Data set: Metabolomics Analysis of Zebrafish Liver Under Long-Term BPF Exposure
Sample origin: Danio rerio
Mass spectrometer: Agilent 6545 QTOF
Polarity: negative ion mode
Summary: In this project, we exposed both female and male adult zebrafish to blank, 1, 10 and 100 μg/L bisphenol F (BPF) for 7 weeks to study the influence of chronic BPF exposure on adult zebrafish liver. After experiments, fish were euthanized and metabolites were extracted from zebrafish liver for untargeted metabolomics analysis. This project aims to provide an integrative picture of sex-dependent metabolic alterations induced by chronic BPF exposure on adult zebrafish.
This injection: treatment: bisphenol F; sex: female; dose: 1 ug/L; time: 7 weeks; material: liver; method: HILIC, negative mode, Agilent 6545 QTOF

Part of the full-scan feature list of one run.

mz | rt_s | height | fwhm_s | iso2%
148.0 | 278 | 1.3e3 | 8 | -
203.1 | 278 | 1.9e3 | 7 | -
187.1 | 278 | 8.3e2 | 6 | -
159.1 | 278 | 6.2e2 | 6 | -
99.0 | 278 | 5.2e2 | 15 | -
173.0 | 279 | 5.2e2 | 6 | -
202.1 | 282 | 2.1e3 | 9 | -
302.0 | 282 | 4.5e2 | 15 | -
270.9 | 283 | 3.5e3 | 10 | -
80.9 | 284 | 1.0e4 | 8 | -
78.9 | 284 | 9.7e3 | 8 | -
254.9 | 284 | 4.5e3 | 8 | -
252.9 | 284 | 4.2e3 | 9 | -
272.9 | 284 | 3.4e3 | 10 | -
140.9 | 284 | 1.1e3 | 8 | -
142.9 | 284 | 1.0e3 | 8 | -
330.9 | 284 | 9.0e2 | 7 | -
332.9 | 285 | 7.4e2 | 8 | -
115.1 | 286 | 4.6e2 | 21 | -
366.1 | 288 | 7.9e2 | 8 | -
146.1 | 289 | 2.2e3 | 7 | -
171.0 | 289 | 8.2e2 | 13 | -
320.0 | 290 | 7.4e2 | 6 | -
173.0 | 291 | 3.8e3 | 9 | -
153.0 | 291 | 1.5e3 | 6 | -
154.9 | 291 | 6.4e2 | 10 | -
327.0 | 291 | 5.7e2 | 6 | -
336.9 | 291 | 5.0e2 | 17 | -
209.0 | 291 | 4.9e2 | 16 | -
236.1 | 293 | 5.4e2 | 4 | -
184.1 | 294 | 5.5e2 | 70 | -
116.1 | 295 | 4.2e3 | 8 | -
105.0 | 295 | 5.9e2 | 8 | -
171.1 | 296 | 1.0e3 | 7 | -
123.9 | 296 | 7.4e2 | 20 | -
346.9 | 296 | 6.7e2 | 16 | -
113.0 | 297 | 4.6e2 | 44 | -
173.0 | 298 | 2.0e3 | 6 | -
226.0 | 298 | 5.4e2 | 12 | -
208.9 | 299 | 5.3e3 | 16 | -
114.1 | 299 | 5.2e3 | 9 | -
97.0 | 300 | 1.5e4 | 7 | -
227.0 | 300 | 6.2e3 | 15 | -
99.0 | 300 | 4.5e3 | 8 | -
197.8 | 300 | 1.8e3 | 7 | -
195.8 | 300 | 1.5e3 | 7 | -
134.9 | 300 | 9.9e2 | 7 | -
132.0 | 300 | 7.7e2 | 9 | -
318.1 | 300 | 5.7e2 | 7 | -
131.0 | 300 | 4.6e2 | 14 | -
229.0 | 301 | 2.2e3 | 16 | -
282.1 | 301 | 1.2e3 | 9 | -
199.8 | 301 | 9.9e2 | 7 | -
134.9 | 301 | 8.0e2 | 9 | -
212.1 | 301 | 4.6e2 | 5 | -
212.0 | 302 | 3.2e3 | 8 | -
132.9 | 302 | 9.1e2 | 8 | -
246.1 | 302 | 7.5e2 | 11 | -
157.0 | 303 | 5.0e2 | 15 | -
179.1 | 304 | 1.6e3 | 10 | -
138.0 | 304 | 1.3e3 | 10 | -
215.0 | 304 | 9.8e2 | 11 | -
149.0 | 304 | 8.0e2 | 8 | -
210.9 | 305 | 2.2e3 | 15 | -
286.9 | 305 | 6.9e2 | 16 | -
348.9 | 305 | 5.5e2 | 15 | -
125.9 | 305 | 5.2e2 | 25 | -
135.0 | 309 | 4.5e3 | 10 | -
191.0 | 310 | 2.8e3 | 59 | -
129.0 | 310 | 1.7e3 | 59 | -
171.0 | 311 | 6.8e2 | 39 | -
336.9 | 311 | 4.6e2 | 23 | -
173.0 | 312 | 7.2e3 | 28 | -
89.0 | 312 | 4.5e2 | 27 | -
220.1 | 313 | 7.2e2 | 9 | -
310.1 | 314 | 2.2e3 | 8 | -
194.9 | 314 | 1.5e3 | 35 | -
132.0 | 315 | 8.1e2 | 9 | -
173.0 | 316 | 5.0e3 | 25 | -
116.0 | 316 | 4.8e2 | 12 | -
305.0 | 316 | 4.5e2 | 6 | -
95.0 | 317 | 1.4e4 | 106 | -
88.0 | 317 | 5.7e2 | 8 | -
89.0 | 317 | 5.1e2 | 8 | -
175.0 | 317 | 5.1e2 | 25 | -
337.9 | 318 | 1.3e3 | 93 | -
339.9 | 318 | 6.0e2 | 94 | -
131.0 | 318 | 5.7e2 | 7 | -
232.9 | 319 | 8.0e2 | 26 | -
173.1 | 319 | 4.7e2 | 43 | -
154.9 | 320 | 8.6e2 | 24 | -
180.1 | 321 | 2.5e3 | 9 | -
354.0 | 321 | 1.0e3 | 9 | -
212.1 | 321 | 6.0e2 | 10 | -
77.0 | 323 | 9.6e2 | 71 | -
101.0 | 323 | 9.3e2 | 11 | -
174.0 | 323 | 6.0e2 | 27 | -
222.1 | 323 | 5.5e2 | 7 | -
165.0 | 324 | 6.2e3 | 9 | -
140.0 | 324 | 4.7e2 | 43 | -
116.9 | 325 | 9.9e2 | 54 | -
280.1 | 327 | 4.6e3 | 8 | -
309.0 | 328 | 1.3e3 | 8 | -
239.0 | 328 | 7.7e2 | 9 | -
335.0 | 328 | 7.3e2 | 7 | -
211.0 | 328 | 4.5e2 | 6 | -
135.0 | 329 | 2.5e4 | 8 | -
127.1 | 329 | 1.9e3 | 8 | -
327.1 | 329 | 1.1e3 | 9 | -
301.0 | 329 | 6.1e2 | 5 | -
145.0 | 329 | 4.9e2 | 25 | -
89.0 | 331 | 1.4e3 | 11 | -
102.1 | 332 | 1.2e3 | 9 | -
303.1 | 332 | 4.8e2 | 4 | -
315.1 | 333 | 6.6e2 | 6 | -
185.0 | 333 | 4.6e2 | 6 | -
167.0 | 334 | 1.5e4 | 8 | -
335.1 | 334 | 3.1e3 | 7 | -
85.0 | 334 | 4.7e2 | 15 | -
347.1 | 335 | 7.2e2 | 7 | -
154.0 | 336 | 7.4e2 | 9 | -
396.1 | 336 | 4.6e2 | 14 | -
101.0 | 338 | 1.6e3 | 8 | -
487.1 | 339 | 1.9e3 | 11 | -
407.1 | 339 | 9.0e2 | 9 | -
83.0 | 339 | 6.2e2 | 79 | -
571.2 | 339 | 4.8e2 | 6 | -
203.1 | 340 | 3.6e5 | 12 | 1
415.1 | 340 | 1.6e4 | 7 | 2
391.1 | 340 | 1.3e4 | 9 | -
383.1 | 340 | 4.2e3 | 14 | 15
99.0 | 340 | 3.2e3 | 13 | -
414.1 | 340 | 3.1e3 | 7 | -
390.1 | 340 | 2.6e3 | 9 | -
403.0 | 340 | 1.6e3 | 13 | -
185.0 | 340 | 5.5e2 | 13 | -
429.1 | 340 | 4.5e2 | 4 | -
104.0 | 341 | 6.5e3 | 50 | -
113.0 | 341 | 2.2e3 | 12 | -
171.0 | 341 | 2.1e3 | 12 | -
307.1 | 341 | 5.6e2 | 19 | -
395.1 | 343 | 2.7e3 | 17 | -
85.0 | 344 | 6.5e2 | 14 | -
174.0 | 345 | 1.0e3 | 8 | -
245.0 | 348 | 5.4e3 | 8 | -
360.1 | 348 | 5.0e2 | 12 | -
174.0 | 349 | 9.6e2 | 5 | -
283.2 | 349 | 5.8e2 | 29 | -
784.2 | 350 | 9.4e2 | 9 | -
147.0 | 351 | 1.5e3 | 52 | -
215.0 | 352 | 3.3e3 | 14 | -
85.0 | 352 | 7.0e2 | 5 | -
225.1 | 352 | 6.3e2 | 14 | -
353.1 | 352 | 5.5e2 | 11 | -
349.2 | 352 | 4.7e2 | 13 | -
143.0 | 353 | 2.2e3 | 13 | -
149.0 | 353 | 8.7e2 | 14 | -
179.1 | 354 | 3.0e4 | 11 | 1
359.1 | 354 | 8.9e3 | 10 | 15
366.1 | 354 | 1.5e3 | 11 | -
283.0 | 354 | 1.2e3 | 16 | -
131.0 | 354 | 1.2e3 | 15 | -
209.0 | 354 | 8.3e2 | 55 | -
227.0 | 354 | 7.7e2 | 15 | -
546.2 | 354 | 6.6e2 | 7 | -
107.0 | 354 | 5.5e2 | 11 | -
463.1 | 354 | 5.0e2 | 19 | -
89.0 | 355 | 1.8e4 | 14 | -
119.0 | 355 | 7.7e3 | 16 | -
367.1 | 355 | 6.9e3 | 10 | -
195.1 | 355 | 5.0e3 | 8 | -
113.0 | 355 | 4.8e3 | 13 | -
161.0 | 355 | 4.5e3 | 14 | -
71.0 | 355 | 4.1e3 | 15 | -
101.0 | 355 | 3.6e3 | 16 | -
547.2 | 355 | 3.1e3 | 8 | -
242.1 | 355 | 6.4e2 | 16 | -
165.0 | 356 | 3.8e3 | 4 | -
217.0 | 356 | 1.0e3 | 14 | -
298.1 | 359 | 2.5e4 | 6 | -
165.0 | 359 | 5.2e3 | 6 | -
310.1 | 359 | 2.8e3 | 7 | -
174.0 | 359 | 1.7e3 | 13 | -
383.1 | 359 | 9.9e2 | 8 | -
118.1 | 360 | 2.8e4 | 7 | -
143.1 | 360 | 7.9e2 | 6 | -
310.1 | 361 | 1.7e3 | 7 | -
124.0 | 361 | 1.2e3 | 3 | -
292.1 | 361 | 9.8e2 | 5 | -
128.0 | 361 | 6.9e2 | 7 | -
74.0 | 362 | 9.4e2 | 7 | -
261.1 | 362 | 7.3e2 | 4 | -
160.1 | 362 | 6.1e2 | 8 | -
392.2 | 362 | 5.6e2 | 4 | -
88.0 | 363 | 3.0e4 | 7 | -
130.1 | 363 | 1.9e4 | 8 | -
304.1 | 363 | 1.6e3 | 5 | -
87.0 | 365 | 1.3e3 | 24 | -
175.0 | 366 | 9.6e4 | 8 | 1
115.0 | 366 | 1.6e3 | 9 | -
351.1 | 367 | 3.5e3 | 6 | -
300.0 | 368 | 5.9e3 | 12 | -
359.0 | 368 | 1.5e3 | 6 | -
358.0 | 368 | 4.9e2 | 4 | -
124.0 | 371 | 3.7e5 | 10 | 3
249.0 | 371 | 2.5e4 | 8 | 6
80.0 | 371 | 8.8e3 | 10 | 5
318.1 | 371 | 3.7e3 | 8 | 11
171.0 | 371 | 2.4e3 | 9 | -
381.1 | 371 | 1.2e3 | 8 | -
499.1 | 372 | 1.8e3 | 8 | -
168.0 | 372 | 9.4e2 | 9 | -
624.1 | 372 | 8.0e2 | 13 | -
749.1 | 372 | 5.7e2 | 14 | -
874.1 | 372 | 5.0e2 | 13 | -
195.0 | 378 | 2.2e3 | 5 | -
808.1 | 380 | 2.0e3 | 8 | -
403.6 | 380 | 1.6e3 | 7 | -
298.0 | 382 | 2.1e3 | 6 | -
279.1 | 382 | 1.4e3 | 9 | -
271.0 | 383 | 5.3e2 | 4 | -
270.1 | 385 | 1.0e3 | 5 | -
300.1 | 386 | 1.2e3 | 9 | -
154.1 | 387 | 1.0e4 | 14 | -
195.1 | 387 | 4.2e3 | 13 | -
145.1 | 388 | 4.1e4 | 7 | 1
291.1 | 388 | 1.7e3 | 7 | -
127.1 | 388 | 1.2e3 | 9 | -
313.1 | 388 | 8.6e2 | 7 | -
128.0 | 388 | 5.1e2 | 9 | -
365.1 | 389 | 5.8e2 | 8 | -
319.0 | 390 | 1.4e3 | 11 | -
143.0 | 391 | 8.1e2 | 10 | -
114.0 | 393 | 6.4e2 | 7 | -
131.0 | 394 | 8.9e3 | 7 | -
205.0 | 394 | 2.9e3 | 8 | -
487.2 | 394 | 1.3e3 | 7 | -
113.0 | 394 | 7.2e2 | 8 | -
231.1 | 394 | 4.7e2 | 10 | -
337.1 | 395 | 1.4e3 | 9 | -
305.0 | 395 | 9.3e2 | 8 | -
473.2 | 396 | 2.0e3 | 7 | -
116.9 | 396 | 6.3e2 | 24 | -
173.0 | 397 | 2.2e3 | 11 | -
179.1 | 397 | 9.5e2 | 21 | -
129.0 | 398 | 1.1e3 | 18 | -
496.2 | 398 | 9.3e2 | 9 | -
124.0 | 398 | 8.8e2 | 5 | -
466.1 | 398 | 5.1e2 | 6 | -
161.0 | 399 | 4.7e3 | 11 | -
664.1 | 399 | 2.2e3 | 8 | -
147.0 | 399 | 2.0e3 | 26 | -
341.1 | 399 | 1.7e3 | 20 | -
286.1 | 399 | 1.1e3 | 9 | -
278.0 | 399 | 6.7e2 | 6 | -
488.2 | 399 | 5.0e2 | 10 | -
89.0 | 399 | 4.8e2 | 22 | -
104.0 | 400 | 4.4e3 | 6 | -
191.0 | 400 | 2.7e3 | 16 | -
146.0 | 400 | 1.9e3 | 8 | -
446.2 | 400 | 1.3e3 | 6 | -
87.0 | 400 | 5.6e2 | 15 | -
209.0 | 401 | 1.1e3 | 14 | -
533.1 | 401 | 5.0e2 | 10 | -
173.0 | 402 | 1.3e3 | 8 | -
83.0 | 402 | 5.4e2 | 29 | -
688.2 | 403 | 1.3e3 | 7 | -
175.0 | 403 | 1.0e3 | 8 | -
424.0 | 403 | 7.7e2 | 5 | -
132.0 | 403 | 6.0e2 | 16 | -
236.0 | 403 | 4.8e2 | 4 | -
346.1 | 404 | 2.1e4 | 7 | -
693.1 | 404 | 7.2e2 | 4 | -
324.1 | 404 | 5.6e2 | 5 | -
189.0 | 405 | 7.2e2 | 6 | -
453.1 | 405 | 6.9e2 | 7 | -
458.0 | 405 | 6.8e2 | 4 | -
267.0 | 405 | 4.9e2 | 14 | -
653.1 | 406 | 1.6e3 | 6 | -
111.0 | 407 | 4.1e3 | 8 | -
79.0 | 407 | 2.8e3 | 7 | -
418.1 | 407 | 1.2e3 | 6 | -
152.5 | 408 | 4.9e2 | 6 | -
306.1 | 409 | 7.9e4 | 9 | 3
613.2 | 409 | 1.2e3 | 7 | -
766.1 | 409 | 6.1e2 | 8 | -
382.6 | 410 | 5.5e2 | 9 | -
131.1 | 411 | 1.0e3 | 8 | -
488.2 | 413 | 2.0e3 | 9 | -
540.1 | 413 | 2.0e3 | 7 | -
214.1 | 413 | 1.8e3 | 8 | -
102.1 | 413 | 1.3e3 | 8 | -
128.0 | 413 | 6.6e2 | 10 | -
146.0 | 414 | 2.6e4 | 9 | -
662.1 | 414 | 6.8e3 | 8 | 5
281.0 | 416 | 1.5e3 | 7 | -
225.1 | 416 | 1.3e3 | 8 | -
174.0 | 418 | 9.1e3 | 6 | -
474.1 | 418 | 1.1e3 | 4 | -
91.0 | 419 | 1.7e3 | 19 | -
194.9 | 420 | 6.2e2 | 6 | -
265.1 | 421 | 1.5e3 | 5 | -
132.0 | 422 | 6.8e4 | 11 | -
88.0 | 422 | 2.8e3 | 13 | -
115.0 | 425 | 9.1e2 | 12 | -
168.0 | 425 | 7.3e2 | 8 | -
124.0 | 425 | 6.5e2 | 8 | -
152.0 | 425 | 5.0e2 | 5 | -
244.1 | 426 | 2.2e4 | 7 | -
97.0 | 426 | 2.0e4 | 8 | -
182.1 | 426 | 6.1e3 | 8 | -
79.0 | 426 | 3.3e3 | 9 | -
96.0 | 426 | 2.3e3 | 7 | -
228.1 | 426 | 1.7e3 | 9 | -
123.0 | 426 | 1.7e3 | 9 | -
167.0 | 426 | 1.3e3 | 8 | -
280.0 | 426 | 6.5e2 | 7 | -
427.1 | 426 | 5.1e2 | 5 | -
103.0 | 427 | 8.3e2 | 9 | -
548.2 | 427 | 7.0e2 | 6 | -
134.0 | 428 | 7.6e2 | 8 | -
117.0 | 429 | 7.1e3 | 6 | -
168.0 | 430 | 1.7e3 | 8 | -
209.0 | 431 | 4.9e2 | 8 | -
171.0 | 432 | 5.7e3 | 7 | -
304.0 | 432 | 7.0e2 | 4 | -
147.0 | 434 | 3.4e3 | 9 | -
558.1 | 435 | 3.9e3 | 7 | -
495.0 | 435 | 6.7e2 | 5 | -
323.0 | 436 | 4.5e3 | 8 | -
270.0 | 436 | 6.5e2 | 7 | -
145.0 | 437 | 4.7e3 | 7 | -
91.0 | 437 | 1.7e3 | 12 | -
101.0 | 437 | 1.2e3 | 8 | -
169.0 | 438 | 7.5e2 | 8 | -
487.1 | 442 | 1.1e3 | 7 | -
606.1 | 443 | 2.3e4 | 7 | 3
443.1 | 444 | 5.4e2 | 16 | -
161.0 | 445 | 1.7e3 | 20 | -
210.0 | 445 | 1.5e3 | 7 | -
179.1 | 445 | 6.1e2 | 28 | -
425.1 | 445 | 5.1e2 | 17 | -
426.0 | 446 | 5.4e3 | 9 | -
503.2 | 446 | 5.3e3 | 18 | -
341.1 | 446 | 2.8e3 | 18 | -
91.0 | 446 | 1.5e3 | 10 | -
347.0 | 447 | 1.6e4 | 8 | -
851.2 | 447 | 4.6e2 | 7 | -
229.0 | 448 | 9.5e2 | 10 | -
613.1 | 449 | 5.9e2 | 6 | -
445.0 | 451 | 6.7e2 | 5 | -
601.1 | 452 | 5.0e2 | 5 | -
71.0 | 455 | 1.3e3 | 12 | -
115.0 | 456 | 8.4e3 | 12 | -
79.0 | 456 | 2.9e3 | 14 | -
194.9 | 456 | 1.6e3 | 13 | -
292.9 | 456 | 1.2e3 | 12 | -
140.0 | 456 | 1.1e3 | 9 | -
89.0 | 456 | 1.1e3 | 14 | -
133.0 | 457 | 1.7e5 | 12 | 1
97.0 | 457 | 1.1e4 | 14 | -
231.0 | 458 | 1.8e3 | 10 | -
196.0 | 458 | 1.0e3 | 8 | -
207.0 | 459 | 2.3e3 | 11 | -
153.0 | 459 | 2.2e3 | 9 | -
91.0 | 459 | 1.4e3 | 6 | -
196.9 | 460 | 6.0e2 | 19 | -
322.0 | 461 | 5.0e2 | 6 | -
357.0 | 464 | 1.4e3 | 9 | -
259.0 | 466 | 2.6e3 | 13 | -
91.0 | 468 | 1.4e3 | 9 | -
387.0 | 470 | 4.9e2 | 6 | -
289.0 | 470 | 2.2e3 | 9 | -
221.1 | 470 | 1.1e3 | 10 | -
565.0 | 471 | 2.5e4 | 7 | 3
665.2 | 473 | 3.1e3 | 16 | -
91.0 | 474 | 1.5e3 | 10 | -
403.0 | 474 | 7.7e2 | 10 | -
169.0 | 476 | 3.1e4 | 8 | 4
151.0 | 476 | 5.0e2 | 8 | -
115.1 | 476 | 4.6e2 | 46 | -
84.0 | 477 | 6.1e3 | 529 | -
362.1 | 479 | 1.3e3 | 7 | -
185.0 | 480 | 1.7e3 | 10 | -
149.0 | 480 | 4.6e2 | 14 | -
506.0 | 481 | 2.8e3 | 16 | -
91.0 | 481 | 1.6e3 | 9 | -
163.0 | 484 | 7.4e2 | 32 | -
259.0 | 486 | 6.8e3 | 8 | -
139.0 | 486 | 1.3e3 | 9 | -
519.1 | 486 | 4.8e2 | 4 | -
357.0 | 487 | 2.6e3 | 6 | -
99.0 | 487 | 4.6e2 | 8 | -
97.0 | 488 | 1.0e4 | 10 | -
270.9 | 488 | 8.9e2 | 9 | -
194.9 | 488 | 8.5e2 | 8 | -
174.9 | 489 | 6.2e2 | 11 | -
83.0 | 489 | 4.6e2 | 32 | -
173.0 | 490 | 9.8e2 | 8 | -
351.1 | 491 | 1.6e3 | 7 | -
